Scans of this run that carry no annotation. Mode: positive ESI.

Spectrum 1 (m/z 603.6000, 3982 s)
  585.639 <100>
  567.621 <11>
  547.567 <7>
  533.615 <7>
  519.536 <13>
  505.541 <10>
  491.531 <9>
  477.485 <12>
  463.488 <12>
  449.433 <10>
  435.392 <12>
  421.413 <11>
  407.415 <9>
  393.347 <9>
  379.337 <8>
  365.363 <8>
  351.346 <9>
  265.299 <6>

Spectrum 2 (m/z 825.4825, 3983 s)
  769.491 <18>
  713.429 <26>
  643.352 <5>
  587.288 <6>
  185.076 <9>
  184.072 <100>

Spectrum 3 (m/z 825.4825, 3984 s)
  808.500 <100>
  807.883 <28>
  806.979 <11>
  769.544 <36>
  699.475 <7>
  451.466 <94>
  184.076 <7>

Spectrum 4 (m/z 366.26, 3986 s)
  349.257 <56>
  348.346 <100>
  339.299 <12>
  324.165 <10>
  322.242 <29>
  320.252 <8>
  311.168 <18>
  308.302 <11>
  307.281 <16>
  306.267 <11>
  296.299 <10>
  293.194 <10>
  282.284 <24>
  275.242 <10>
  254.317 <7>
  239.242 <10>
  121.159 <12>
  109.109 <9>

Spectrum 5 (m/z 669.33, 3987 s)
  652.393 <25>
  651.723 <100>
  650.775 <86>
  633.730 <6>
  622.752 <7>
  613.577 <8>
  608.739 <6>
  606.827 <5>
  552.650 <5>
  482.414 <6>
  469.569 <12>
  468.531 <32>
  441.513 <9>
  440.520 <25>
  352.381 <10>
  340.228 <10>
  324.385 <9>
  295.286 <20>

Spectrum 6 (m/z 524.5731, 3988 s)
  507.537 <83>
  506.590 <47>
  505.609 <5>
  370.424 <100>
  300.349 <9>
  296.348 <12>
  268.331 <11>

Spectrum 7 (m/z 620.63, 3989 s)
  603.628 <40>
  602.677 <100>
  601.692 <9>
  593.682 <41>
  592.705 <85>
  585.613 <6>
  584.554 <9>
  564.563 <4>
  562.714 <5>
  354.365 <5>
  323.318 <9>
  321.347 <5>
  298.304 <5>
  284.312 <5>

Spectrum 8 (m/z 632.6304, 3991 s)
  614.666 <100>
  602.669 <15>
  368.431 <5>
  282.294 <7>
  264.305 <75>

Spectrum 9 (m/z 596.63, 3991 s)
  579.630 <100>
  578.684 <61>
  577.779 <8>
  561.599 <34>
  550.630 <16>
  543.700 <11>
  536.603 <14>
  521.597 <11>
  324.379 <29>
  323.396 <9>
  297.296 <11>
  296.328 <41>
  295.261 <12>
  268.275 <31>
  267.250 <13>
  240.275 <10>
  201.142 <51>
  173.084 <16>

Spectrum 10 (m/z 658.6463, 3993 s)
  640.660 <100>
  628.665 <15>
  282.296 <5>
  264.271 <59>

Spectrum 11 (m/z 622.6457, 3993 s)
  622.646 <100>
  605.641 <3>
  604.637 <13>
  593.640 <7>
  366.372 <8>
  356.387 <5>
  352.392 <8>
  338.341 <8>
  324.333 <8>
  323.329 <64>
  310.309 <24>
  300.325 <5>
  296.330 <9>
  295.298 <3>
  268.271 <4>
  267.267 <44>
  109.101 <4>
  95.085 <4>

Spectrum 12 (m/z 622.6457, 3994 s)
  605.732 <17>
  604.734 <81>
  603.672 <6>
  594.815 <5>
  593.769 <11>
  587.719 <8>
  366.444 <5>
  356.442 <32>
  352.415 <4>
  328.377 <30>
  324.372 <4>
  310.376 <100>
  295.362 <7>
  267.333 <73>

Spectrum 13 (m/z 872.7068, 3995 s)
  854.852 <10>
  853.922 <4>
  687.652 <63>
  183.982 <100>

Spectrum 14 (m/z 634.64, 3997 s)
  616.632 <11>
  284.284 <8>
  283.281 <21>
  282.278 <16>
  268.299 <9>
  266.274 <32>
  265.271 <100>
  264.267 <71>
  253.271 <11>
  252.268 <9>

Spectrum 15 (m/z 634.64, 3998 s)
  617.317 <4>
  616.658 <100>
  615.921 <19>
  604.678 <15>
  283.288 <4>
  266.269 <15>
  265.279 <41>
  264.266 <31>

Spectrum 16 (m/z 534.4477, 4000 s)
  517.465 <40>
  516.558 <100>
  504.604 <22>
  499.596 <12>
  498.678 <12>
  492.667 <7>
  490.688 <8>
  478.652 <10>
  476.576 <19>
  460.717 <8>
  452.457 <13>
  350.422 <6>
  324.308 <9>
  308.365 <19>
  296.312 <20>
  294.280 <6>
  268.269 <51>
  137.158 <6>

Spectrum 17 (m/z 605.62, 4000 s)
  587.607 <36>
  569.598 <14>
  265.251 <25>
  191.179 <25>
  165.163 <16>
  163.147 <17>
  149.132 <56>
  137.132 <36>
  135.116 <24>
  125.132 <23>
  125.095 <28>
  123.116 <63>
  121.101 <26>
  111.116 <44>
  109.101 <100>
  107.085 <16>
  97.100 <53>
  95.085 <60>

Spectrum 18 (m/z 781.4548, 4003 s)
  764.476 <22>
  763.546 <7>
  407.430 <100>
  389.416 <42>
  340.016 <18>

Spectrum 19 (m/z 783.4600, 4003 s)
  766.482 <39>
  765.819 <35>
  764.549 <9>
  409.423 <68>
  408.431 <65>
  407.437 <100>
  391.461 <29>
  390.435 <26>
  389.395 <47>
  342.074 <15>
  341.117 <9>
  340.009 <18>

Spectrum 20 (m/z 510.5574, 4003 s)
  493.697 <100>
  296.367 <37>
  254.295 <39>

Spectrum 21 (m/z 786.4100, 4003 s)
  786.410 <13>
  395.349 <11>
  313.272 <11>
  184.072 <100>

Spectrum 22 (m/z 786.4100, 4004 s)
  768.771 <79>
  767.799 <62>
  727.836 <8>
  726.799 <11>
  725.744 <11>
  699.595 <18>
  645.679 <22>
  476.375 <17>
  474.343 <100>
  448.367 <20>
  409.433 <11>
  408.423 <8>
  395.350 <24>
  392.304 <86>
  390.304 <11>
  364.278 <12>
  313.297 <9>
  184.040 <86>

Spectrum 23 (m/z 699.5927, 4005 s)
  681.572 <49>
  429.305 <100>
  375.265 <15>
  357.286 <48>
  269.258 <6>

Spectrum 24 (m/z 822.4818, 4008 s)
  805.701 <41>
  804.627 <50>
  787.885 <11>
  766.740 <15>
  764.483 <9>
  681.544 <17>
  637.630 <8>
  633.735 <22>
  605.594 <93>
  577.511 <56>
  549.460 <100>
  523.555 <29>
  521.395 <51>
  507.386 <8>
  495.450 <85>
  493.432 <10>
  467.362 <50>
  184.097 <91>

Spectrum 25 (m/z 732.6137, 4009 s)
  193.016 <11>
  184.072 <100>
  120.995 <73>
  102.984 <19>

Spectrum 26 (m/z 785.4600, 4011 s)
  768.409 <66>
  767.744 <71>
  766.798 <21>
  644.730 <12>
  411.353 <17>
  410.376 <20>
  409.405 <100>
  408.458 <82>
  393.430 <6>
  391.367 <51>
  390.401 <35>
  389.472 <13>
  344.099 <8>
  343.068 <5>
  341.949 <21>
  341.082 <7>
  339.977 <7>
  184.155 <14>

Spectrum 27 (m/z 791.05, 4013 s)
  605.548 <23>
  185.076 <12>
  184.072 <100>

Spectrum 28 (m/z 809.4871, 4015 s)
  753.584 <7>
  657.727 <4>
  403.206 <5>
  374.797 <4>
  363.169 <9>
  186.078 <6>
  185.076 <13>
  184.073 <100>
  123.117 <5>
  123.079 <4>
  111.115 <4>
  109.101 <5>

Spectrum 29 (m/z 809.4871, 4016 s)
  792.659 <50>
  791.841 <99>
  790.944 <36>
  774.017 <12>
  753.664 <100>
  752.676 <18>
  750.699 <15>
  749.697 <13>
  697.682 <17>
  668.721 <56>
  667.726 <28>
  633.681 <13>
  524.615 <18>
  515.273 <11>
  475.373 <19>
  419.158 <26>
  363.275 <12>
  184.137 <38>

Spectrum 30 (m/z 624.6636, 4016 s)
  607.707 <10>
  606.718 <27>
  605.704 <8>
  589.661 <5>
  357.414 <12>
  356.387 <100>
  324.335 <18>
  323.375 <13>
  301.319 <5>
  300.350 <51>
  268.283 <15>
  267.259 <16>

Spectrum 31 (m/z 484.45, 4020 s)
  466.461 <88>
  427.431 <92>
  356.376 <100>

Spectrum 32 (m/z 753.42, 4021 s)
  736.438 <40>
  735.725 <41>
  734.752 <20>
  717.534 <5>
  697.628 <32>
  696.623 <42>
  695.699 <6>
  393.330 <10>
  392.347 <13>
  390.397 <6>
  379.364 <100>
  365.372 <6>
  364.343 <8>
  362.268 <5>
  361.361 <35>
  340.016 <22>

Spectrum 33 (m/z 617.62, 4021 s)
  617.622 <100>
  599.611 <24>
  197.153 <17>
  183.137 <15>
  169.122 <16>
  165.163 <18>
  155.106 <25>
  151.148 <34>
  151.111 <14>
  141.090 <14>
  137.132 <36>
  137.096 <15>
  123.116 <44>
  113.059 <34>
  111.116 <19>
  109.101 <39>
  97.101 <20>
  95.085 <26>

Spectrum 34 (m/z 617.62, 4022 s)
  599.644 <100>
  561.576 <10>
  533.506 <10>
  491.584 <10>
  477.400 <9>
  449.445 <10>
  435.354 <11>
  421.428 <9>
  407.397 <12>
  393.350 <13>
  379.438 <9>
  365.363 <14>
  351.318 <12>
  337.307 <11>
  323.314 <12>
  309.324 <10>
  281.262 <11>
  267.241 <9>

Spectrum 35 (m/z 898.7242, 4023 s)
  881.729 <5>
  880.922 <31>
  879.938 <17>
  841.027 <4>
  840.115 <4>
  838.910 <5>
  835.647 <5>
  713.747 <23>
  634.576 <6>
  616.645 <9>
  615.458 <8>
  184.047 <100>

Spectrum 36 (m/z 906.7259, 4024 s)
  889.799 <11>
  888.889 <25>
  888.001 <9>
  871.779 <20>
  870.641 <5>
  855.795 <11>
  847.661 <4>
  765.705 <34>
  723.721 <5>
  633.484 <5>
  620.455 <9>
  615.550 <7>
  605.516 <5>
  592.554 <4>
  577.573 <6>
  564.606 <6>
  563.589 <19>
  184.043 <100>

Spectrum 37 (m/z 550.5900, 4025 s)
  532.613 <10>
  312.350 <4>
  300.362 <5>
  284.339 <100>

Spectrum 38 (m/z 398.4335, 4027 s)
  398.434 <100>
  356.387 <3>
  338.376 <12>
  328.356 <44>
  312.361 <4>
  311.354 <6>
  310.346 <57>

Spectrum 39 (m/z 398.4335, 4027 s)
  398.437 <100>
  380.420 <3>
  354.426 <2>
  338.413 <10>
  311.377 <37>

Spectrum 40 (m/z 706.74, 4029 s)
  689.827 <100>
  688.858 <68>
  688.153 <6>
  671.822 <9>
  670.875 <5>
  648.738 <8>
  646.720 <5>
  643.799 <5>
  577.640 <5>
  395.415 <5>
  184.030 <32>

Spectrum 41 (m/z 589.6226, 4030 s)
  589.628 <100>
  572.650 <8>
  571.591 <75>
  553.631 <5>
  551.726 <3>
  193.160 <7>
  151.199 <5>
  137.095 <4>

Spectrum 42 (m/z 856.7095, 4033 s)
  838.894 <8>
  715.711 <36>
  600.580 <4>
  184.042 <100>

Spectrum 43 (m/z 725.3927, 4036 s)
  708.515 <57>
  707.811 <77>
  706.806 <29>
  697.726 <14>
  679.792 <5>
  669.625 <60>
  667.759 <8>
  666.682 <8>
  613.582 <10>
  524.612 <16>
  516.701 <16>
  365.315 <16>
  364.303 <26>
  361.300 <7>
  351.371 <100>
  339.992 <27>
  333.393 <22>
  202.208 <5>

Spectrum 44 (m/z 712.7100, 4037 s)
  695.662 <20>
  694.745 <27>
  685.799 <5>
  657.640 <9>
  656.582 <100>
  655.860 <12>
  629.693 <7>
  611.637 <7>
  600.455 <7>
  579.558 <18>
  578.627 <6>
  551.463 <6>
  467.425 <7>
  439.387 <14>
  438.449 <8>
  413.385 <10>
  412.360 <13>
  411.359 <6>

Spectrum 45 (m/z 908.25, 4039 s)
  429.087 <5>
  361.025 <5>
  359.027 <11>
  357.066 <10>
  356.069 <9>
  355.069 <19>
  343.015 <8>
  342.016 <7>
  341.016 <17>
  299.061 <8>
  285.009 <7>
  281.050 <12>
  239.094 <5>
  225.042 <9>
  221.083 <18>
  185.076 <7>
  184.073 <100>
  149.044 <12>

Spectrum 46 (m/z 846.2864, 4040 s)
  369.120 <6>
  355.068 <9>
  299.060 <18>
  295.102 <18>
  281.050 <28>
  239.094 <22>
  225.042 <43>
  221.083 <72>
  207.032 <17>
  185.076 <5>
  184.073 <100>
  149.044 <30>
  147.065 <10>

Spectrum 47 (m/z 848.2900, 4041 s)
  300.061 <8>
  299.060 <24>
  295.102 <21>
  283.047 <13>
  282.050 <13>
  281.050 <33>
  240.095 <9>
  239.094 <32>
  227.038 <13>
  226.042 <15>
  225.042 <61>
  223.080 <21>
  222.084 <26>
  221.083 <100>
  207.031 <24>
  184.072 <57>
  149.044 <51>
  147.065 <18>

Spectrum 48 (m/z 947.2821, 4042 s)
  931.969 <20>
  930.973 <100>
  930.040 <65>
  913.908 <48>
  894.906 <27>
  893.957 <32>
  890.034 <29>
  877.749 <30>
  876.839 <30>
  875.729 <28>
  771.818 <22>
  651.553 <53>
  649.564 <26>
  615.689 <28>
  614.624 <37>
  613.592 <61>
  600.583 <27>
  599.626 <57>

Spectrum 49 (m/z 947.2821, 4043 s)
  930.811 <23>
  929.832 <89>
  928.880 <98>
  911.904 <48>
  910.931 <34>
  894.787 <41>
  893.874 <65>
  889.806 <18>
  888.879 <23>
  887.695 <19>
  876.854 <25>
  875.831 <43>
  650.537 <34>
  649.556 <53>
  614.538 <58>
  613.548 <100>
  600.605 <34>
  599.628 <61>

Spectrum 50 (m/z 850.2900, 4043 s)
  299.060 <21>
  297.098 <18>
  295.102 <19>
  283.047 <27>
  282.050 <19>
  281.049 <27>
  241.090 <19>
  239.094 <37>
  227.039 <35>
  226.042 <24>
  225.042 <62>
  223.080 <57>
  222.084 <49>
  221.083 <100>
  207.031 <28>
  184.072 <87>
  149.044 <64>
  147.065 <26>

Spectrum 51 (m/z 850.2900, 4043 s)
  833.135 <91>
  831.899 <25>
  373.117 <26>
  372.115 <43>
  371.099 <100>
  370.094 <47>
  369.114 <47>
  298.193 <27>
  297.058 <85>
  296.091 <63>
  295.074 <60>
  283.035 <21>
  225.013 <23>
  223.093 <74>
  222.066 <53>
  221.058 <83>
  209.019 <23>
  207.029 <20>

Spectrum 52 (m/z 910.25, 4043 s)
  361.025 <7>
  358.066 <4>
  357.066 <14>
  356.069 <8>
  355.069 <10>
  343.014 <12>
  342.016 <5>
  341.015 <8>
  283.047 <5>
  281.050 <7>
  225.043 <6>
  223.080 <6>
  222.084 <4>
  221.083 <12>
  185.076 <12>
  184.072 <100>
  149.044 <11>
  124.999 <5>

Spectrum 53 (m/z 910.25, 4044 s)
  893.185 <18>
  892.068 <12>
  433.130 <34>
  432.117 <44>
  431.124 <100>
  430.170 <41>
  429.106 <43>
  359.037 <15>
  358.074 <16>
  357.124 <45>
  356.118 <29>
  355.113 <26>
  343.017 <19>
  342.121 <14>
  341.130 <14>
  283.055 <10>
  281.128 <10>
  266.998 <7>

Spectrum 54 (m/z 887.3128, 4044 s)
  563.551 <8>
  506.489 <6>
  438.162 <6>
  345.078 <7>
  282.278 <50>
  237.074 <5>
  185.077 <15>
  184.072 <100>
  178.855 <5>
  162.200 <5>
  162.054 <6>
  124.999 <5>
  95.085 <8>

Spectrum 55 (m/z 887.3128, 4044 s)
  871.892 <63>
  870.814 <90>
  869.857 <100>
  853.009 <12>
  845.741 <30>
  844.761 <12>
  828.909 <18>
  827.757 <17>
  703.654 <18>
  615.508 <31>
  591.640 <12>
  575.498 <29>
  569.500 <13>
  564.608 <19>
  563.618 <54>
  531.482 <27>
  504.381 <46>
  502.451 <23>

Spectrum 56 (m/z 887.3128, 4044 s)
  563.548 <10>
  282.279 <6>
  185.076 <6>
  184.072 <100>

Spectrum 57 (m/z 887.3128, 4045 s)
  870.842 <19>
  869.973 <100>
  869.020 <95>
  858.495 <6>
  853.030 <9>
  852.062 <8>
  851.037 <12>
  844.861 <13>
  843.841 <21>
  843.069 <8>
  842.064 <7>
  828.976 <14>
  827.930 <25>
  827.041 <14>
  824.819 <6>
  702.774 <9>
  563.639 <50>
  184.112 <17>

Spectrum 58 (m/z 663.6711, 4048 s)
  645.661 <5>
  607.388 <17>
  551.327 <55>
  495.263 <100>
  439.202 <17>
  352.393 <4>

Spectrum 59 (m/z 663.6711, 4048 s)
  646.748 <5>
  645.697 <20>
  607.475 <100>
  551.401 <15>

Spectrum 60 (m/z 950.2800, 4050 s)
  933.763 <17>
  932.896 <75>
  931.921 <100>
  914.917 <25>
  913.928 <18>
  896.907 <22>
  895.883 <14>
  893.031 <14>
  891.945 <14>
  879.875 <15>
  653.660 <13>
  652.641 <12>
  651.622 <17>
  650.631 <13>
  614.686 <15>
  613.597 <16>
  601.610 <17>
  580.754 <13>

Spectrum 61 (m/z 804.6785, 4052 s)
  787.873 <10>
  786.909 <15>
  785.912 <9>
  769.864 <12>
  744.872 <6>
  743.879 <4>
  663.668 <4>
  619.652 <10>
  184.098 <100>

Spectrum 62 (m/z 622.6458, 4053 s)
  622.646 <100>
  604.636 <39>
  368.387 <2>
  354.371 <11>
  323.329 <7>
  312.324 <5>
  298.309 <20>
  284.294 <3>
  280.299 <2>
  267.267 <9>
  123.116 <2>
  109.100 <2>
  97.100 <2>
  95.085 <2>

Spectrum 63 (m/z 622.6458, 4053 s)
  605.687 <39>
  604.749 <63>
  587.691 <100>
  587.073 <6>
  569.662 <13>
  354.417 <20>
  323.339 <9>
  298.354 <25>
  267.309 <6>
  167.157 <4>

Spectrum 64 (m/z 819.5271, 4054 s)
  802.645 <14>
  802.010 <11>
  800.994 <5>
  634.752 <4>
  463.471 <100>
  445.523 <56>
  322.021 <16>
  184.074 <7>

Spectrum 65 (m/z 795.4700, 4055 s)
  778.451 <20>
  777.819 <15>
  777.038 <10>
  739.621 <6>
  654.573 <6>
  421.445 <100>
  420.815 <7>
  403.399 <46>
  393.396 <4>
  339.943 <14>
  184.059 <4>

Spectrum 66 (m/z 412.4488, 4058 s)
  412.450 <87>
  300.325 <100>
  284.330 <31>
  283.322 <10>
  282.314 <68>

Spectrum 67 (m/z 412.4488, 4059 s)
  300.299 <100>
  284.318 <35>
  283.303 <52>
  282.331 <84>

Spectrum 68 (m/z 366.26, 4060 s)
  266.320 <81>
  219.252 <91>
  207.811 <100>
  109.099 <99>

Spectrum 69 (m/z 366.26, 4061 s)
  349.291 <73>
  348.342 <100>
  347.729 <10>
  340.139 <23>
  339.399 <14>
  311.254 <39>
  308.971 <47>
  294.202 <8>
  282.317 <18>
  275.288 <12>
  266.217 <11>
  255.198 <20>
  243.215 <16>
  235.158 <10>
  226.260 <9>
  213.259 <15>
  212.167 <9>
  175.162 <9>

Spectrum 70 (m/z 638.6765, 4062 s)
  621.726 <36>
  620.703 <100>
  603.727 <16>
  602.710 <7>
  592.640 <9>
  583.524 <5>
  578.675 <6>
  577.693 <9>
  576.722 <4>
  563.747 <8>
  562.704 <5>
  338.387 <5>
  314.359 <5>
  313.290 <6>

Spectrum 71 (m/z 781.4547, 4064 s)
  764.466 <26>
  763.801 <19>
  762.913 <7>
  746.830 <4>
  725.690 <12>
  407.390 <100>
  389.449 <44>
  340.066 <18>

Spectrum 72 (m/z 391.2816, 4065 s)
  373.355 <4>
  279.129 <92>
  261.205 <13>
  167.030 <21>
  149.030 <100>
  113.134 <31>
  71.093 <15>

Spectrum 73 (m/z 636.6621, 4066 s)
  620.630 <16>
  619.643 <100>
  602.714 <4>
  581.408 <6>
  313.287 <26>
  297.370 <4>
  268.321 <5>
  267.283 <4>

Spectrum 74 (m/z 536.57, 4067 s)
  520.255 <10>
  519.410 <87>
  518.604 <100>
  504.343 <6>
  503.040 <21>
  326.327 <21>
  312.369 <8>
  298.356 <23>
  282.318 <16>
  281.265 <13>
  268.289 <15>

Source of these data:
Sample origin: Homo sapiens
Instrument: LTQ Orbitrap Velos
Material: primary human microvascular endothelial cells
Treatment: mock infection
Time: 0 h
Method: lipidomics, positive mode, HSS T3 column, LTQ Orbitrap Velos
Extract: MPLEx chloroform phase (lipids)
Data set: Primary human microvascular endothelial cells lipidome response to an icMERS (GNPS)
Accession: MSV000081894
